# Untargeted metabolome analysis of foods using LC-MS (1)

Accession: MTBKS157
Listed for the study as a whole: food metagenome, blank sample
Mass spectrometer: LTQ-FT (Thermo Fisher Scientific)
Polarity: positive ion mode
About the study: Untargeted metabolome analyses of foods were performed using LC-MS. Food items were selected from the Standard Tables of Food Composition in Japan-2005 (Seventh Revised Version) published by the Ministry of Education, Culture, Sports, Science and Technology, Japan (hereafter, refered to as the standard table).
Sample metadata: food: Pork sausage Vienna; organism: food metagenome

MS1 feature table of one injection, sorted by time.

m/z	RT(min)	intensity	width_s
621.130	18.86	5.7e4	7
1127.632	18.86	5.2e4	12
1122.354	18.86	4.8e4	12
563.832	18.86	4.5e4	12
286.096	18.86	4.4e4	6
610.563	18.86	4.3e4	15
845.074	18.86	4.1e4	12
1125.867	18.86	3.7e4	14
613.689	18.86	3.6e4	15
1353.991	18.86	3.3e4	14
483.720	18.86	3.3e4	14
751.769	18.86	3.2e4	10
564.718	18.86	3.1e4	12
394.127	18.86	3.1e4	6
615.791	18.86	3.1e4	15
483.071	18.86	2.9e4	15
480.489	18.86	2.9e4	14
518.088	18.86	2.8e4	12
482.099	18.86	2.8e4	14
479.848	18.86	2.8e4	9
1343.872	18.86	2.8e4	14
481.776	18.86	2.8e4	14
520.713	18.86	2.7e4	15
245.148	18.86	2.5e4	7
844.081	18.86	2.5e4	9
841.121	18.86	2.5e4	16
611.602	18.86	2.4e4	14
1348.912	18.86	2.4e4	18
1129.401	18.86	2.3e4	12
562.510	18.86	2.3e4	15
745.536	18.86	2.3e4	14
561.631	18.86	2.3e4	17
516.229	18.86	2.1e4	12
957.119	18.86	2.0e4	12
960.954	18.86	2.0e4	15
424.101	18.86	2.0e4	9
448.258	18.86	2.0e4	9
958.396	18.86	1.9e4	12
450.786	18.86	1.7e4	15
1118.861	18.86	1.7e4	15
